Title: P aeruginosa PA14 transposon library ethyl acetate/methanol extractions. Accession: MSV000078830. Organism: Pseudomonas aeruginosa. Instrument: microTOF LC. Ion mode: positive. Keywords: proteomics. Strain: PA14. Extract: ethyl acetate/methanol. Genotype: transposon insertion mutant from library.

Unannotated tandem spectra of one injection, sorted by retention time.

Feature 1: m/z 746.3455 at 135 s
109.9919 <51>
130.0846 <50>
147.1133 <130>
167.0811 <118>
195.0706 <66>
217.1322 <433>
226.1567 <134>
229.1567 <49>
244.1649 <999>
245.1636 <174>
259.0844 <103>
292.1269 <77>
318.8652 <51>
356.1252 <157>
475.2029 <91>
488.2823 <105>
489.2840 <64>
503.1900 <57>
504.2018 <75>
682.3594 <352>
683.3549 <143>
746.3542 <284>

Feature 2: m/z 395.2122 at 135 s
70.0634 <130>
110.0710 <999>
111.0507 <90>
155.0902 <825>
159.0833 <97>
176.0952 <130>
183.1508 <174>
195.1127 <101>
217.1152 <587>
218.1234 <90>
226.1268 <141>
229.1492 <291>
246.1036 <99>
248.1075 <130>
249.1001 <536>
266.1265 <624>
267.1261 <123>
284.1591 <90>
300.1390 <157>
328.1400 <121>
363.1760 <123>
391.1801 <101>

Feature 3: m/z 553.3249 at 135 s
136.0765 <125>
147.0754 <159>
183.1509 <278>
184.1087 <55>
211.1418 <356>
212.1054 <152>
213.1089 <120>
214.1240 <69>
227.1033 <63>
229.1515 <366>
230.1127 <115>
244.1290 <999>
245.1174 <469>
246.1200 <67>
267.1336 <58>
308.1824 <74>
309.1345 <61>
310.2066 <93>
325.1843 <70>
343.1902 <88>
344.1792 <67>
440.2466 <170>

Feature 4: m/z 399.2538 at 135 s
69.9705 <137>
70.0627 <384>
112.1145 <109>
150.1049 <115>
155.0876 <115>
166.0888 <100>
183.1445 <134>
199.1836 <103>
205.1025 <125>
211.1463 <194>
213.1416 <134>
215.1315 <109>
217.1241 <175>
223.1466 <106>
229.1541 <999>
230.1586 <290>
251.1388 <109>
264.1106 <103>
269.1271 <112>
288.2027 <150>
289.0040 <103>
329.1452 <147>

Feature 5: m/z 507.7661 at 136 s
101.0691 <152>
110.0716 <142>
155.0917 <304>
181.0968 <136>
195.1107 <130>
199.1086 <152>
208.1073 <238>
213.1185 <183>
215.1401 <201>
217.1168 <999>
235.1193 <136>
266.1261 <308>
295.1512 <130>
314.1720 <265>
327.1563 <175>
345.1710 <222>
346.1581 <169>
363.1746 <419>
364.1844 <144>
473.2174 <278>
474.2066 <378>
491.2285 <144>

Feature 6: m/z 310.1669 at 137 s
70.0631 <225>
84.0798 <84>
98.0578 <32>
104.0511 <152>
120.0809 <296>
121.0857 <35>
129.1026 <72>
130.0873 <141>
131.0898 <37>
147.1128 <404>
148.1159 <58>
153.0991 <51>
209.1258 <51>
217.1340 <419>
218.1345 <58>
226.1565 <194>
227.1488 <31>
228.1383 <34>
244.1654 <999>
245.1534 <31>
300.1688 <120>
301.1689 <51>

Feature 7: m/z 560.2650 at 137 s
70.0603 <24>
120.0779 <47>
141.1010 <132>
169.0971 <208>
170.0968 <23>
217.1331 <60>
245.1151 <999>
246.1178 <76>
298.1547 <36>
316.1656 <103>
360.1821 <21>
392.1827 <75>
489.2226 <30>

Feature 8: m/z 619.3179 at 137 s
70.0612 <83>
104.0487 <154>
120.0824 <206>
147.1122 <184>
173.1112 <75>
201.1106 <148>
217.1323 <267>
226.1615 <98>
229.1004 <155>
244.1644 <999>
245.1497 <135>
252.0590 <68>
330.1596 <69>
358.1515 <154>
359.1615 <75>
376.1734 <344>
377.1723 <125>
391.2327 <200>
392.2334 <77>
473.2268 <72>
488.2924 <69>
619.3248 <263>

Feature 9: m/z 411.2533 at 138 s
112.1087 <197>
113.1157 <98>
120.0766 <93>
125.1049 <93>
136.0722 <116>
140.0716 <107>
141.1373 <223>
153.1036 <539>
169.1310 <591>
181.0962 <319>
182.0978 <116>
197.1288 <269>
215.1413 <739>
238.1888 <90>
245.1247 <93>
255.1359 <90>
274.1277 <93>
298.1791 <999>
312.1891 <113>
341.1171 <107>
348.1577 <185>
406.1721 <93>

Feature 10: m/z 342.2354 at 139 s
70.0616 <115>
86.0944 <36>
132.0428 <22>
179.0912 <25>
183.1504 <106>
184.9907 <22>
195.0772 <22>
202.1130 <33>
211.1439 <28>
229.1543 <999>
230.1581 <111>
231.1744 <25>
268.1140 <21>
295.0993 <25>
323.0907 <20>

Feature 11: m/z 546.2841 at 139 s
86.1001 <56>
115.0820 <48>
136.0748 <55>
143.1248 <63>
184.0988 <51>
185.0978 <62>
217.1144 <89>
226.1220 <118>
233.1282 <649>
234.1319 <131>
245.1148 <92>
260.1656 <71>
261.1261 <999>
262.1236 <142>
279.1373 <124>
280.1286 <59>
315.1512 <48>
325.1908 <51>
331.1822 <50>
376.1891 <56>
377.2057 <56>
456.2787 <55>

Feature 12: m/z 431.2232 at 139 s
70.0632 <221>
116.0701 <355>
120.0805 <479>
129.1003 <156>
141.1031 <535>
157.1358 <97>
159.0914 <126>
165.0834 <119>
168.0824 <102>
169.0966 <999>
170.1022 <158>
201.1147 <117>
215.1431 <199>
216.1259 <275>
217.1331 <839>
244.1601 <146>
245.1276 <399>
247.1113 <304>
263.1473 <262>
264.1468 <122>
270.1317 <97>
316.1655 <248>

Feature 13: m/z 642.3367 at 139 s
115.0857 <53>
185.1647 <116>
198.1244 <307>
201.1179 <47>
213.0827 <45>
226.1196 <999>
227.1181 <59>
229.1305 <73>
244.1324 <56>
258.1085 <49>
266.1511 <116>
268.1650 <46>
312.1576 <183>
330.1606 <73>
355.1620 <325>
356.1623 <66>
357.1723 <117>
373.1727 <60>
454.2299 <59>
455.2142 <117>
472.2403 <670>
473.2337 <131>

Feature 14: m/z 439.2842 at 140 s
70.0553 <79>
72.0816 <99>
86.0904 <103>
116.0690 <128>
167.1585 <81>
169.1008 <74>
170.0637 <106>
183.1509 <666>
184.1562 <85>
211.1431 <999>
212.1422 <178>
213.1307 <83>
216.1001 <83>
218.0966 <97>
229.1547 <889>
230.1574 <99>
235.1197 <103>
244.1577 <85>
301.1353 <92>
325.2253 <81>
326.2077 <749>
333.6592 <92>

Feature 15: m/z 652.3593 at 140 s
126.0549 <99>
148.0814 <101>
185.0601 <85>
197.1265 <139>
208.1029 <97>
211.1426 <290>
213.1478 <135>
217.1210 <247>
244.1299 <680>
245.1219 <249>
276.1738 <105>
294.1772 <123>
296.1675 <112>
310.2063 <110>
314.1708 <999>
315.1712 <193>
322.1829 <175>
329.1801 <83>
339.2050 <150>
396.1378 <85>
407.2211 <79>
521.6691 <81>

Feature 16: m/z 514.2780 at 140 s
86.0915 <56>
98.0609 <55>
116.0770 <39>
159.0784 <136>
160.2109 <48>
167.0761 <55>
169.1257 <63>
187.0711 <177>
188.0672 <46>
225.0743 <48>
229.1548 <999>
230.1591 <92>
231.1616 <45>
244.1628 <48>
248.0676 <41>
255.1285 <39>
284.1193 <38>
286.1463 <62>
296.1125 <80>
309.1673 <42>
365.1782 <48>
415.2273 <48>

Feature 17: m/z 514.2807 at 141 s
70.0641 <33>
159.0760 <120>
187.0710 <115>
188.0716 <20>
229.1550 <999>
230.1577 <73>

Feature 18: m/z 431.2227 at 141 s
115.0355 <287>
120.0813 <498>
141.1008 <895>
159.0846 <203>
167.0761 <110>
169.0970 <999>
170.1029 <107>
181.0914 <130>
185.1666 <353>
197.1301 <110>
215.1400 <799>
216.1425 <356>
217.1325 <689>
218.1313 <116>
230.1613 <174>
244.1676 <104>
245.1275 <295>
263.1338 <272>
264.1521 <119>
269.1377 <145>
298.2001 <162>
360.1824 <133>

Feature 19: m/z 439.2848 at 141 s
70.0627 <192>
86.0944 <170>
126.0549 <88>
183.1498 <916>
184.1508 <90>
195.1198 <73>
201.1109 <66>
209.1203 <64>
211.1449 <999>
212.1398 <85>
213.1231 <136>
214.1249 <68>
229.1549 <938>
230.1578 <127>
231.0809 <66>
233.0910 <68>
245.1247 <109>
324.2365 <115>
326.2102 <887>
327.2061 <270>
335.9217 <71>
346.1624 <98>

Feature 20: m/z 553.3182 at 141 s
70.0627 <51>
183.1457 <61>
184.1087 <72>
195.0799 <76>
211.1456 <208>
212.1025 <374>
229.1544 <999>
231.1077 <43>
244.1287 <155>
245.1111 <67>
264.1313 <61>
267.1303 <57>
307.1740 <39>
309.1438 <166>
325.1897 <172>
326.1740 <150>
343.1948 <125>
377.2235 <50>
423.2198 <52>
440.2506 <178>
441.2423 <63>
553.3243 <55>

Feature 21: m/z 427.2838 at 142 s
70.0632 <75>
72.0792 <45>
86.0913 <89>
116.0701 <25>
117.0679 <22>
169.1367 <103>
170.1365 <37>
183.1492 <103>
184.1470 <25>
185.1645 <112>
197.1276 <105>
211.1438 <160>
212.1496 <34>
213.1568 <31>
214.1554 <26>
215.1396 <999>
216.1409 <87>
229.1549 <34>
269.1481 <24>
310.2116 <22>
375.1234 <20>

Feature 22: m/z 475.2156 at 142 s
70.0629 <21>
104.0497 <28>
126.0540 <21>
159.0589 <46>
171.0751 <141>
183.1497 <64>
217.1320 <37>
219.0780 <148>
229.1556 <999>
230.1589 <82>
247.0745 <24>

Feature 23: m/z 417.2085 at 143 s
70.0627 <71>
88.9657 <28>
116.0684 <126>
120.0778 <76>
127.0868 <607>
128.0904 <54>
155.0817 <999>
156.0856 <68>
170.0718 <37>
189.0991 <37>
195.0769 <25>
210.0799 <27>
217.1305 <147>
218.0344 <26>
231.1195 <26>
257.1273 <26>
274.1515 <34>
302.1503 <74>
303.1514 <85>
383.1530 <34>
400.1819 <50>
409.1961 <26>

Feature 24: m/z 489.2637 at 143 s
70.0617 <188>
86.0930 <97>
98.0601 <42>
116.0692 <319>
136.0751 <311>
183.1486 <631>
184.1474 <173>
211.1438 <983>
212.1457 <116>
229.1482 <77>
233.1282 <999>
234.1264 <92>
245.1245 <58>
246.1293 <54>
261.1251 <545>
262.1206 <62>
263.1369 <274>
279.1364 <390>
280.1335 <65>
284.1160 <42>
374.2052 <125>
376.1883 <139>

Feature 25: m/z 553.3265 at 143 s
70.0615 <53>
183.1505 <119>
184.1138 <44>
195.0729 <70>
211.1424 <149>
212.1034 <284>
229.1554 <999>
230.1541 <96>
239.1374 <76>
240.1416 <34>
244.1296 <27>
264.1396 <30>
267.1382 <38>
308.1644 <56>
309.1452 <111>
325.1856 <200>
326.1819 <52>
343.1958 <105>
377.2164 <28>
440.2492 <196>
441.2552 <46>
553.3313 <90>

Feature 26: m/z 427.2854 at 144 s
70.0601 <202>
72.0771 <143>
86.0963 <152>
116.0694 <224>
169.1312 <704>
170.1352 <114>
183.1476 <587>
184.1488 <58>
185.1646 <178>
197.1271 <376>
198.1320 <66>
202.1059 <63>
211.1411 <999>
212.1431 <150>
215.1399 <494>
217.1318 <62>
229.1581 <56>
230.0741 <55>
241.0697 <55>
264.1949 <92>
270.1108 <62>
312.1977 <145>

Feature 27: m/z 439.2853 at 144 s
70.0629 <96>
86.0959 <156>
98.0552 <67>
116.0700 <54>
126.0548 <42>
154.0981 <31>
174.1273 <30>
183.1478 <604>
184.1471 <31>
197.1705 <39>
206.0894 <34>
210.2462 <37>
211.1452 <544>
213.1165 <77>
229.1550 <999>
230.1456 <75>
245.1245 <39>
298.1448 <34>
326.2074 <481>
327.2109 <111>
342.1365 <38>
346.1502 <30>

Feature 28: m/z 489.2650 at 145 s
70.0627 <53>
116.0700 <263>
136.0746 <567>
166.0907 <65>
183.1486 <807>
184.1544 <77>
211.1445 <999>
212.1476 <81>
213.1465 <57>
217.1369 <65>
229.1559 <105>
233.1282 <928>
234.1301 <137>
244.1297 <61>
245.1271 <121>
261.1234 <700>
262.1239 <164>
263.1367 <309>
279.1343 <332>
374.2036 <140>
376.1846 <217>
489.2687 <48>

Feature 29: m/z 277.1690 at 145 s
70.0632 <801>
86.0940 <949>
98.0544 <154>
125.0690 <505>
150.0576 <272>
165.0411 <127>
167.0800 <834>
168.0891 <133>
177.0919 <210>
181.1097 <177>
183.1478 <999>
184.1074 <414>
195.0748 <597>
196.0656 <127>
200.0761 <127>
212.1041 <913>
213.1025 <263>
220.1382 <139>
229.1525 <304>
239.1345 <245>
263.1345 <165>
264.1388 <331>

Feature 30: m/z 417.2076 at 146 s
116.0748 <72>
120.0784 <264>
121.0879 <81>
127.0858 <475>
155.0818 <999>
174.1271 <70>
187.1118 <68>
196.0305 <79>
201.1010 <129>
202.1034 <90>
208.0338 <75>
217.1345 <113>
225.0982 <84>
229.1467 <88>
243.1324 <90>
263.1304 <158>
301.9648 <77>
302.1403 <113>
307.0144 <113>
369.6737 <70>
381.1361 <72>
382.1274 <75>

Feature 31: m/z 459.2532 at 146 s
70.0593 <61>
98.0569 <66>
153.1342 <25>
166.0862 <40>
169.1312 <411>
195.1096 <46>
196.1109 <28>
197.1258 <186>
198.1376 <28>
201.1205 <41>
202.0555 <26>
213.1252 <33>
217.1316 <28>
229.1574 <67>
230.1513 <53>
245.1107 <35>
263.1379 <999>
264.1417 <197>
306.1439 <30>
360.1916 <699>
361.1873 <120>
381.9185 <25>

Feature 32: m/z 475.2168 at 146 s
70.0611 <131>
156.0427 <72>
159.0348 <68>
167.1170 <54>
171.0797 <507>
172.0474 <55>
184.0999 <57>
212.0876 <63>
219.0772 <143>
229.1545 <999>
230.1567 <125>
231.1193 <57>
235.0801 <57>
243.1324 <52>
244.1273 <66>
247.0942 <109>
255.1036 <63>
263.1452 <86>
279.0672 <52>
311.1607 <77>
332.1815 <68>
444.2526 <64>

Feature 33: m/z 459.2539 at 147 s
70.0638 <58>
98.0585 <60>
126.0554 <56>
167.1113 <21>
169.1353 <202>
170.1346 <24>
195.1101 <30>
197.1278 <217>
198.1220 <32>
201.1234 <20>
205.0999 <27>
213.1146 <20>
217.1317 <40>
251.1381 <24>
263.1400 <999>
264.1407 <155>
265.1360 <21>
294.1846 <23>
342.1679 <25>
348.1877 <115>
360.1913 <641>
361.1928 <109>

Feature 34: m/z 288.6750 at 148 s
70.0611 <133>
83.0435 <73>
110.0706 <999>
111.0733 <120>
116.0686 <324>
121.0388 <85>
122.0719 <80>
138.0651 <75>
159.0670 <100>
178.1296 <740>
183.1484 <78>
188.0732 <83>
195.1035 <88>
206.1293 <123>
211.0509 <75>
223.1539 <883>
224.1534 <85>
225.1600 <98>
233.1360 <80>
234.1234 <75>
243.1523 <83>
251.1467 <299>

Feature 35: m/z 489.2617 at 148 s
70.0611 <106>
120.0800 <160>
136.0751 <193>
183.1484 <323>
187.1118 <85>
201.1053 <100>
211.1433 <158>
212.1450 <89>
226.1174 <167>
229.1544 <999>
230.1619 <114>
233.1270 <400>
235.1503 <132>
245.1273 <378>
246.1362 <124>
247.0441 <142>
261.1265 <240>
263.1360 <175>
317.1258 <79>
344.1891 <95>
367.1290 <77>
376.1719 <97>

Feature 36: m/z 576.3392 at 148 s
110.0700 <389>
116.0697 <65>
159.0992 <63>
166.0640 <61>
178.1316 <349>
183.1468 <602>
184.0034 <70>
211.1452 <999>
212.1428 <100>
223.1550 <994>
224.1585 <214>
229.1497 <274>
237.1536 <61>
251.1515 <759>
252.1510 <135>
258.0748 <61>
302.0978 <68>
326.2090 <396>
327.1977 <61>
357.6766 <70>
411.1969 <75>
439.2934 <131>

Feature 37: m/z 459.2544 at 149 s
70.0598 <101>
71.0677 <20>
98.0581 <41>
126.0591 <49>
167.1123 <22>
169.1311 <252>
195.1169 <33>
197.1278 <208>
201.1253 <27>
231.1097 <21>
237.1370 <22>
245.1295 <66>
247.1192 <23>
263.1401 <999>
264.1452 <159>
265.1416 <24>
305.0409 <21>
306.1440 <20>
347.1470 <25>
348.1931 <87>
360.1929 <601>
361.1937 <101>

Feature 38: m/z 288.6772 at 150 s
86.0973 <43>
95.0606 <62>
107.0570 <87>
110.0714 <999>
116.0681 <64>
143.0976 <65>
155.0925 <45>
170.0800 <49>
177.1235 <85>
178.1344 <546>
179.1350 <186>
181.1149 <77>
190.1355 <45>
191.1353 <52>
206.1268 <79>
218.1379 <48>
223.1541 <401>
224.1474 <72>
233.1394 <75>
245.1176 <64>
251.1481 <104>
272.1679 <59>

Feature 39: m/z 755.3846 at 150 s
86.0937 <46>
167.0824 <54>
184.1062 <65>
212.1029 <510>
213.1083 <113>
229.1554 <999>
230.1549 <78>
284.1563 <36>
288.1581 <41>
300.1207 <52>
309.1495 <85>
316.1492 <93>
325.1875 <40>
326.1712 <49>
343.2029 <42>
413.2029 <37>
422.2355 <44>
423.2254 <51>
440.2496 <612>
441.2563 <178>
510.2193 <45>
527.2472 <70>

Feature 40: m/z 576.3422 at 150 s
110.0710 <325>
178.1344 <230>
179.1359 <67>
183.1473 <472>
184.1505 <102>
201.1170 <65>
206.1338 <66>
211.1462 <702>
212.1516 <62>
223.1543 <999>
224.1610 <186>
229.1542 <249>
244.1307 <63>
251.1502 <871>
252.1549 <104>
301.0779 <59>
324.2287 <71>
326.2095 <325>
327.2077 <129>
433.2842 <57>
461.2849 <102>
462.2872 <65>

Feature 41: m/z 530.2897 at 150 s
70.0611 <188>
120.0821 <200>
127.0870 <212>
129.1001 <62>
155.0796 <324>
185.1709 <70>
217.1314 <265>
218.1379 <68>
229.1552 <999>
230.1528 <140>
231.1538 <64>
244.1175 <61>
245.1301 <193>
255.1241 <65>
274.1696 <64>
284.1387 <71>
286.1754 <88>
302.1533 <105>
344.1526 <86>
375.8764 <62>
383.2250 <135>
530.2932 <74>

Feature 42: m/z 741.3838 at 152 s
120.0801 <78>
155.0824 <157>
183.1463 <432>
212.1006 <94>
217.1369 <87>
229.1574 <117>
230.1145 <999>
240.1726 <126>
245.1310 <93>
252.1387 <171>
269.1687 <77>
285.1828 <107>
302.1501 <126>
337.2281 <292>
365.2196 <239>
366.2212 <81>
399.2095 <76>
440.2501 <87>
484.2889 <279>
512.2893 <361>
513.2849 <141>
594.3214 <142>

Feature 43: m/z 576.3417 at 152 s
70.0646 <76>
110.0712 <359>
147.0746 <35>
178.1320 <196>
183.1477 <648>
184.1521 <70>
206.1260 <76>
211.1432 <674>
212.1465 <117>
213.1304 <43>
223.1549 <999>
224.1584 <73>
229.1568 <67>
234.1170 <35>
235.1543 <37>
251.1488 <877>
252.1505 <59>
326.2098 <351>
433.2902 <40>
434.2898 <54>
461.2813 <87>
576.3381 <43>

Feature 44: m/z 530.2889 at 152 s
127.0908 <63>
155.0818 <205>
171.1078 <45>
184.0726 <48>
197.1299 <83>
211.1404 <64>
217.1336 <300>
218.1358 <93>
225.0931 <52>
229.1536 <999>
230.1520 <167>
245.1291 <211>
261.1045 <46>
270.1422 <66>
274.1590 <73>
286.1753 <90>
288.1808 <59>
291.1711 <51>
302.1398 <51>
365.2183 <56>
383.2344 <90>
384.2349 <54>

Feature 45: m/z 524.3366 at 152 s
70.0625 <56>
86.0930 <37>
116.0707 <82>
169.1322 <999>
170.1356 <65>
181.0909 <33>
183.1456 <31>
185.1647 <188>
197.1285 <718>
198.1355 <56>
199.1362 <29>
201.1415 <32>
211.1435 <86>
213.1576 <213>
214.1631 <53>
215.1395 <52>
229.1530 <43>
245.1244 <39>
310.2080 <150>
311.2130 <35>
312.1885 <157>
326.2129 <32>

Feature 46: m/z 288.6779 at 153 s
70.0646 <88>
83.0616 <29>
86.0936 <94>
93.0424 <49>
95.0595 <51>
110.0704 <999>
111.0690 <48>
116.0695 <159>
138.0673 <33>
153.1078 <25>
159.0591 <26>
161.0995 <30>
178.1322 <570>
179.1367 <57>
187.8538 <24>
193.1322 <21>
206.1278 <70>
223.1552 <550>
224.1566 <51>
234.1200 <29>
251.1497 <126>
252.1508 <47>

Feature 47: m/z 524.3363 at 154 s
70.0505 <93>
112.0673 <101>
116.0632 <96>
169.1336 <999>
183.1486 <104>
185.1694 <246>
186.1585 <101>
193.0879 <117>
197.1308 <497>
211.1438 <374>
213.1557 <461>
215.1344 <352>
229.1506 <172>
239.1197 <93>
310.2119 <213>
312.1931 <322>
325.1561 <90>
327.2167 <123>
373.1505 <90>
382.1682 <90>
384.6769 <104>
412.1155 <101>

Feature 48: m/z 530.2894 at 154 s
70.0636 <66>
120.0802 <92>
127.0867 <156>
130.0419 <49>
155.0827 <246>
184.1506 <52>
213.1305 <47>
217.1344 <397>
229.1538 <999>
230.1580 <154>
244.1609 <66>
245.1299 <212>
246.1200 <45>
252.1398 <45>
270.1458 <56>
284.1379 <65>
286.1784 <83>
287.1807 <61>
302.1511 <155>
383.2263 <208>
383.9771 <52>
393.2131 <57>

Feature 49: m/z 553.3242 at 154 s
70.0665 <36>
86.0917 <67>
98.0608 <63>
155.0730 <39>
195.1177 <53>
200.1408 <144>
201.1277 <56>
213.0840 <46>
227.0868 <39>
229.1536 <790>
230.1581 <193>
244.1312 <128>
247.1261 <45>
263.1432 <44>
310.1500 <48>
326.2077 <999>
327.2139 <176>
328.2206 <67>
343.1746 <37>
344.1887 <52>
360.1824 <50>
440.2900 <41>

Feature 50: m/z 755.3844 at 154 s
86.0974 <107>
184.1160 <161>
212.1021 <479>
213.0993 <265>
229.1575 <999>
244.1376 <139>
245.1046 <101>
261.1253 <139>
325.2136 <129>
342.1654 <120>
343.1953 <236>
344.1609 <107>
370.2258 <107>
413.2014 <167>
419.1457 <129>
440.2532 <860>
441.2497 <233>
483.2554 <107>
512.2053 <104>
553.3300 <120>
648.9976 <123>
707.8894 <126>

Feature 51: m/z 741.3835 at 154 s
155.0813 <404>
183.1470 <814>
188.1418 <288>
211.1434 <210>
213.0865 <185>
217.1351 <323>
229.1601 <153>
230.1125 <999>
240.1706 <163>
245.1268 <241>
284.1290 <363>
302.1490 <153>
326.1965 <288>
337.2274 <370>
365.2234 <282>
399.2150 <169>
415.2287 <166>
439.2961 <150>
484.2863 <401>
485.2913 <172>
512.2854 <554>
594.3118 <160>

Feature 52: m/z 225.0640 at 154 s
120.9709 <42>
128.0449 <62>
129.0639 <30>
130.0434 <35>
152.0511 <104>
153.0413 <59>
170.0552 <66>
179.0590 <999>
180.0638 <350>
181.0756 <41>
184.9739 <42>
197.0644 <36>
198.0716 <36>
207.0536 <382>
208.0616 <48>
209.0649 <42>
212.0617 <50>
223.0895 <50>

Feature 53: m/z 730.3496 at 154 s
70.0639 <44>
86.0915 <24>
128.0666 <24>
130.0846 <33>
147.1143 <87>
211.1438 <27>
217.1330 <175>
218.1362 <56>
226.1559 <135>
244.1649 <999>
245.1344 <76>
257.0930 <26>
312.1328 <27>
340.1273 <125>
341.1386 <52>
391.2448 <62>
459.1969 <78>
461.2771 <46>
487.1960 <32>
488.2857 <110>
489.1970 <25>
730.3594 <275>

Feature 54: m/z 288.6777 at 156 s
70.0633 <71>
71.0642 <37>
83.0590 <37>
86.0935 <52>
93.0443 <49>
95.0588 <65>
107.0588 <32>
110.0712 <999>
111.0712 <96>
116.0717 <167>
117.0750 <28>
138.0682 <33>
166.0607 <30>
178.1339 <564>
179.1383 <67>
205.1484 <25>
206.1304 <87>
223.1552 <637>
224.1555 <47>
233.1382 <29>
234.1237 <48>
251.1497 <157>

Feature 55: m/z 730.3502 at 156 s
70.0625 <46>
84.0807 <24>
129.1042 <25>
147.1119 <88>
167.0815 <26>
217.1340 <249>
218.1388 <29>
226.1550 <126>
243.0740 <24>
244.1662 <999>
245.1613 <92>
340.1339 <135>
341.1344 <27>
391.2334 <37>
459.2034 <36>
487.2015 <33>
488.2852 <133>
489.2881 <49>
730.3607 <341>

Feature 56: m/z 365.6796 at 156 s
84.0809 <96>
98.0693 <75>
120.0804 <159>
129.1039 <109>
130.0904 <81>
131.0851 <127>
147.1167 <237>
148.0738 <91>
167.0818 <999>
168.0803 <88>
183.1489 <91>
185.0863 <81>
201.0878 <73>
203.0449 <120>
209.1290 <232>
217.1313 <648>
227.1544 <88>
244.1671 <939>
245.1398 <325>
254.1076 <94>
256.1439 <107>
257.0958 <91>

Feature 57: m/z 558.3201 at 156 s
171.1477 <43>
178.1628 <68>
195.1116 <59>
197.1228 <24>
199.1437 <40>
201.1330 <20>
229.1615 <20>
263.1396 <999>
264.1407 <151>
326.1935 <31>
327.2166 <33>
344.1871 <22>
360.1922 <876>
361.1948 <95>
403.8123 <21>

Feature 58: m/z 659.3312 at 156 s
120.0830 <44>
141.1009 <52>
169.0984 <176>
183.1099 <38>
199.1123 <94>
217.1325 <59>
227.1041 <242>
229.1220 <134>
230.1133 <76>
245.1315 <102>
247.1302 <73>
298.1571 <58>
316.1620 <98>
326.1731 <61>
344.1845 <999>
345.1812 <168>
346.1781 <64>
413.2246 <54>
491.2502 <96>
492.2433 <42>
543.2702 <39>
659.3403 <99>

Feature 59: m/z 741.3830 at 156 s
155.0797 <434>
183.1486 <548>
211.1441 <223>
213.0844 <161>
217.1340 <217>
218.1290 <116>
230.1133 <999>
231.1162 <183>
244.1315 <210>
245.1296 <249>
252.1354 <243>
302.1453 <105>
313.1775 <110>
337.2212 <516>
338.2314 <230>
365.2190 <421>
371.1960 <112>
484.2888 <340>
485.2992 <138>
512.2880 <589>
594.3307 <125>
741.3901 <632>

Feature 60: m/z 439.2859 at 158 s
70.0635 <63>
86.0943 <85>
98.0579 <35>
116.0695 <144>
183.1495 <922>
184.1510 <171>
186.1693 <21>
211.1444 <999>
212.1477 <90>
229.1535 <217>
230.1585 <25>
255.1667 <21>
324.2331 <25>
326.2086 <152>

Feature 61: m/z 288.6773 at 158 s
70.0655 <86>
86.0936 <58>
93.0395 <35>
95.0613 <77>
99.0417 <42>
102.0971 <29>
110.0712 <999>
111.0702 <35>
116.0723 <199>
122.0863 <41>
145.0949 <35>
151.1298 <28>
164.0743 <29>
178.1325 <377>
179.1306 <46>
181.1132 <36>
185.8674 <28>
206.1321 <92>
223.1568 <434>
224.1565 <162>
251.1479 <250>
252.1550 <70>

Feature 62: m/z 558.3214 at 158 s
167.1142 <32>
171.1506 <39>
195.1119 <28>
199.1425 <41>
263.1395 <999>
264.1420 <131>
360.1931 <980>
361.1930 <180>
362.1967 <28>

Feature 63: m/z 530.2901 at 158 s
70.0623 <44>
120.0800 <97>
127.0853 <104>
128.0884 <29>
155.0802 <314>
156.0829 <57>
183.1495 <75>
217.1343 <109>
229.1543 <999>
230.1576 <63>
245.1266 <124>
253.1466 <27>
270.1425 <29>
274.1595 <30>
284.1432 <59>
286.1761 <189>
287.1829 <35>
302.1508 <77>
337.2249 <35>
376.2299 <29>
383.2308 <130>
393.2197 <31>
